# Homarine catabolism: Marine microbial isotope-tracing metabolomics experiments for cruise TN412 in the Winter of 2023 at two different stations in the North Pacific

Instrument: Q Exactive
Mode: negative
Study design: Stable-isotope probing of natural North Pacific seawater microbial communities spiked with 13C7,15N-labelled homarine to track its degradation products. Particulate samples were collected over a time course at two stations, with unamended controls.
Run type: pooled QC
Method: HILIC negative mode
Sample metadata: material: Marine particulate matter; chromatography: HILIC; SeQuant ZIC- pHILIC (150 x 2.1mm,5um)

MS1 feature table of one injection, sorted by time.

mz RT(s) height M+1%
175.098 408 5.0e4 -
61.036 410 6.7e4 -
228.932 410 4.3e4 -
80.024 410 3.8e4 -
61.017 411 1.8e5 -
61.017 412 2.9e5 -
80.011 412 4.9e4 -
240.089 412 3.9e4 -
61.027 414 7.6e4 -
151.039 414 5.1e4 -
197.083 415 6.4e4 -
114.935 415 5.5e4 -
146.965 418 6.1e4 -
146.024 418 5.1e4 -
128.034 419 5.2e4 -
129.045 420 5.7e4 -
293.176 420 3.7e4 -
79.956 421 6.9e4 -
61.036 421 6.7e4 -
116.034 421 5.8e4 -
240.100 422 5.0e4 -
154.087 422 4.6e4 -
116.933 423 3.9e4 -
151.070 424 6.1e4 -
144.056 425 4.4e5 -
133.040 425 2.9e5 -
161.082 425 2.8e5 -
179.057 425 2.5e5 -
160.051 425 2.5e5 -
174.078 425 2.3e5 -
84.019 425 2.1e5 -
164.082 425 1.8e5 -
204.089 425 1.8e5 -
174.067 425 1.7e5 -
142.040 425 1.6e5 -
199.073 425 1.5e5 -
178.062 425 1.4e5 -
147.030 425 1.4e5 -
117.020 425 1.4e5 -
237.089 425 1.4e5 -
205.073 425 1.3e5 -
191.057 425 1.2e5 -
149.082 425 1.2e5 -
218.104 425 1.2e5 -
255.100 425 1.1e5 -
123.019 425 1.1e5 -
215.105 425 9.6e4 -
147.056 425 9.4e4 -
176.057 425 9.3e4 -
164.065 425 9.2e4 -
229.084 425 8.9e4 -
146.046 425 8.9e4 -
257.116 425 8.4e4 -
149.035 425 8.1e4 -
240.089 425 7.3e4 -
253.085 425 7.2e4 -
61.004 425 6.9e4 -
269.116 425 6.9e4 -
218.068 425 6.7e4 -
185.046 425 6.5e4 -
214.109 425 6.4e4 -
107.060 425 6.3e4 -
252.100 425 6.3e4 -
182.047 425 6.1e4 -
232.084 425 5.9e4 -
192.077 425 5.7e4 -
92.013 425 5.7e4 -
141.030 425 5.4e4 -
165.041 425 5.3e4 -
80.024 425 5.2e4 -
64.018 425 5.1e4 -
97.003 425 4.8e4 -
217.073 425 4.7e4 -
96.019 425 4.6e4 -
245.116 425 4.6e4 -
190.062 425 4.1e4 -
230.068 425 3.9e4 -
226.958 427 3.7e4 -
179.093 429 6.9e4 -
160.087 429 5.5e4 -
125.054 430 4.8e4 -
188.082 430 4.7e4 -
146.024 430 3.9e4 -
115.014 430 5.7e4 -
68.024 430 5.1e4 -
203.057 431 4.8e4 -
226.073 431 4.5e4 -
119.043 433 6.2e4 -
149.071 433 6.1e4 -
61.002 434 1.7e5 -
83.032 434 4.2e4 -
168.077 435 5.1e4 -
80.011 435 3.9e4 -
231.100 435 3.8e4 -
138.019 438 1.1e5 -
239.140 438 6.2e4 -
215.068 438 5.5e4 -
219.088 438 5.2e4 -
175.098 438 5.1e4 -
93.018 438 4.7e4 -
176.065 438 4.3e4 -
61.017 439 1.8e5 -
93.028 439 6.5e4 -
211.912 439 5.1e4 -
61.027 440 7.9e4 -
179.093 440 5.9e4 -
115.039 440 5.2e4 -
101.023 441 4.9e4 -
61.017 442 2.6e5 -
176.093 443 5.4e4 -
114.019 444 1.9e5 -
272.019 445 3.9e4 -
283.630 446 3.9e4 -
84.027 448 1.4e5 -
66.017 448 6.0e4 -
64.018 448 5.2e4 -
126.066 448 4.8e4 -
217.073 449 4.5e4 -
103.998 449 4.4e4 -
140.985 450 6.4e4 -
80.916 450 5.6e4 -
61.027 452 7.0e4 -
269.116 452 4.8e4 -
153.030 452 4.0e4 -
146.024 452 4.0e4 -
167.057 453 1.7e5 -
184.007 455 4.3e4 -
116.958 455 3.9e4 -
200.094 456 3.8e5 -
198.078 456 3.8e5 -
161.046 456 3.5e5 -
160.062 456 3.2e5 -
179.057 456 3.1e5 -
119.024 456 3.0e5 -
225.089 456 2.9e5 -
146.035 456 2.8e5 -
69.008 456 2.7e5 -
158.046 456 2.7e5 -
201.078 456 2.6e5 -
185.083 456 2.5e5 -
125.035 456 2.4e5 -
178.062 456 2.2e5 -
94.004 456 2.2e5 -
228.089 456 2.1e5 -
191.093 456 2.1e5 -
152.046 456 2.0e5 -
120.019 456 2.0e5 -
183.067 456 2.0e5 -
90.970 456 1.9e5 -
166.062 456 1.8e5 -
148.062 456 1.8e5 -
215.105 456 1.8e5 -
176.082 456 1.7e5 -
239.105 456 1.7e5 -
151.062 456 1.7e5 -
158.035 456 1.7e5 -
96.959 456 1.7e5 -
146.054 456 1.6e5 -
257.116 456 1.5e5 -
127.050 456 1.4e5 -
154.061 456 1.4e5 -
191.057 456 1.4e5 -
193.073 456 1.3e5 -
201.089 456 1.3e5 -
241.084 456 1.2e5 -
207.088 456 1.2e5 -
140.046 456 1.2e5 -
108.032 456 1.2e5 -
217.084 456 1.1e5 -
223.073 456 1.1e5 -
115.050 456 1.1e5 -
192.077 456 1.1e5 -
110.071 456 1.0e5 -
122.967 456 1.0e5 -
146.046 456 9.9e4 -
187.098 456 9.8e4 -
176.046 456 9.8e4 -
187.073 456 9.7e4 -
231.100 456 9.7e4 -
80.024 456 9.6e4 -
141.066 456 9.6e4 -
99.055 456 9.4e4 -
192.089 456 9.2e4 -
93.019 456 9.0e4 -
251.105 456 9.0e4 -
112.039 456 8.8e4 -
170.047 456 8.7e4 -
190.062 456 8.6e4 -
164.057 456 8.3e4 -
229.084 456 8.1e4 -
123.030 456 8.0e4 -
182.047 456 8.0e4 -
214.109 456 7.9e4 -
162.959 456 7.6e4 -
149.071 456 7.5e4 -
176.093 456 7.4e4 -
87.008 456 7.3e4 -
266.116 456 7.0e4 -
172.051 456 6.4e4 -
264.101 456 6.4e4 -
153.066 456 6.2e4 -
170.072 456 5.6e4 -
92.013 456 5.6e4 -
244.120 456 5.4e4 -
203.057 456 5.4e4 -
226.110 456 5.2e4 -
80.011 456 5.1e4 -
197.058 456 4.2e4 -
222.078 456 4.2e4 -
73.016 457 9.2e4 -
148.112 457 5.1e4 -
78.918 457 4.9e4 -
61.001 458 2.7e5 -
61.017 458 1.7e5 -
206.046 459 8.0e4 -
63.999 459 7.0e4 -
101.035 460 5.4e4 -
215.009 460 5.0e4 -
69.016 460 4.9e4 -
80.916 461 3.6e4 -
130.086 462 1.0e5 -
64.018 463 4.9e4 -
240.089 463 3.6e4 -
252.101 464 5.0e4 -
115.014 465 4.2e4 -
148.112 465 4.2e4 -
116.024 466 2.9e5 -
135.030 466 1.6e5 -
109.051 466 1.5e5 -
142.040 466 1.4e5 -
152.082 466 6.7e4 -
226.073 466 6.3e4 -
96.019 466 6.2e4 -
187.081 466 6.1e4 -
188.082 466 5.7e4 -
226.110 466 5.5e4 -
175.098 466 4.7e4 -
181.073 466 4.4e4 -
219.088 466 4.3e4 -
174.086 466 4.0e4 -
220.084 466 3.8e4 -
180.052 466 3.7e4 -
107.037 467 1.4e5 -
95.060 467 1.2e5 -
200.057 467 1.0e5 -
108.044 467 7.0e4 -
149.071 467 5.5e4 -
185.046 467 5.3e4 -
103.998 467 4.9e4 -
214.109 467 3.6e4 -
61.004 468 1.1e5 -
66.017 468 4.9e4 -
80.011 468 4.4e4 -
188.939 469 3.9e4 -
197.083 470 6.4e4 -
82.048 470 4.7e4 -
101.034 470 4.0e4 -
212.875 470 3.7e4 -
135.019 471 6.3e4 -
95.975 471 6.0e4 -
141.030 471 4.3e4 -
61.017 472 3.1e5 -
61.027 472 8.1e4 -
129.045 473 5.9e4 -
126.030 474 7.3e4 -
123.030 474 5.1e4 -
185.046 474 5.0e4 -
83.032 474 4.6e4 -
160.087 474 3.8e4 -
116.034 475 6.3e4 -
171.138 475 5.8e4 -
232.084 475 5.3e4 -
154.947 476 4.7e4 -
129.030 476 3.8e4 -
129.091 477 9.2e4 -
235.121 477 7.6e4 -
218.068 477 4.1e4 -
214.081 478 1.7e5 -
122.035 480 3.7e5 -
169.098 480 1.7e5 -
97.003 480 5.8e4 -
105.032 480 4.2e4 -
129.055 480 3.8e4 -
252.100 481 5.8e4 -
240.089 481 3.9e4 -
121.028 482 1.1e5 -
179.093 482 4.3e4 -
176.046 483 4.7e4 -
215.094 484 5.1e4 -
153.066 484 3.9e4 -
99.019 485 2.6e5 -
178.072 485 1.2e5 -
151.070 485 9.3e4 -
187.098 485 8.2e4 -
187.073 485 7.0e4 -
214.109 485 6.2e4 -
266.116 485 6.1e4 -
149.071 485 5.8e4 -
269.116 485 5.7e4 -
219.088 485 5.7e4 -
215.068 485 5.3e4 -
257.115 485 5.3e4 -
220.084 485 5.2e4 -
181.051 485 4.9e4 -
119.035 485 4.9e4 -
170.072 485 4.7e4 -
80.024 485 4.3e4 -
178.081 485 4.3e4 -
190.062 485 4.1e4 -
118.004 485 4.1e4 -
129.045 485 3.8e4 -
116.071 486 9.6e4 -
130.086 486 7.7e4 -
100.003 486 5.8e4 -
115.014 486 5.8e4 -
153.030 486 5.1e4 -
185.046 486 4.3e4 -
180.077 487 7.4e4 -
147.075 487 4.6e4 -
103.029 487 4.4e4 -
293.176 488 4.5e4 -
66.017 489 6.5e4 -
149.035 489 4.6e4 -
232.084 489 4.2e4 -
123.038 491 3.8e4 -
203.057 492 4.2e4 -
120.043 494 3.9e4 -
61.027 495 6.4e4 -
152.082 495 4.6e4 -
215.009 495 3.8e4 -
150.016 496 6.1e4 -
162.041 497 1.7e5 -
168.049 497 1.2e5 -
176.046 497 5.0e4 -
129.031 499 4.3e4 -
226.951 499 3.8e4 -
214.080 500 1.2e5 -
126.986 500 5.3e4 -
185.046 500 4.3e4 -
240.089 500 3.8e4 -
61.017 501 1.8e5 -
94.040 501 1.5e5 -
89.023 501 1.4e5 -
94.004 501 1.1e5 -
226.073 501 4.7e4 -
146.024 501 4.6e4 -
148.070 501 4.3e4 -
61.001 502 3.5e5 -
152.082 502 5.2e4 -
101.035 502 4.5e4 -
132.039 502 4.5e4 -
123.038 504 3.9e4 -
155.045 504 3.8e4 -
76.987 505 2.3e5 -
79.956 505 6.0e4 -
129.045 505 5.0e4 -
212.132 505 4.2e4 -
107.037 506 1.1e5 -
132.019 506 6.3e4 -
187.081 506 6.2e4 -
112.059 506 5.9e4 -
168.077 506 5.0e4 -
212.017 506 5.0e4 -
179.093 506 4.9e4 -
141.030 506 4.8e4 -
96.032 506 4.3e4 -
214.082 506 1.7e5 -
80.916 506 5.3e4 -
256.236 506 5.0e4 -
116.958 506 4.5e4 -
137.940 506 3.9e4 -
139.016 507 1.7e5 -
61.027 507 7.3e4 -
100.039 508 1.5e5 -
97.003 508 5.2e4 -
114.935 508 4.2e4 -
190.081 509 4.8e4 -
132.029 509 4.3e4 -
134.071 510 2.9e5 -
179.057 510 2.0e5 -
151.062 510 1.6e5 -
164.065 510 9.4e4 -
126.066 510 9.4e4 -
223.074 510 9.2e4 -
172.070 510 8.1e4 -
217.073 510 7.6e4 -
219.088 510 7.4e4 -
218.068 510 6.9e4 -
214.109 510 6.4e4 -
190.062 510 6.1e4 -
257.116 510 5.9e4 -
203.057 510 5.8e4 -
135.019 510 5.6e4 -
232.084 510 5.6e4 -
93.018 510 5.5e4 -
153.066 510 5.3e4 -
192.089 510 5.0e4 -
226.085 510 4.9e4 -
226.950 510 4.2e4 -
126.019 510 4.2e4 -
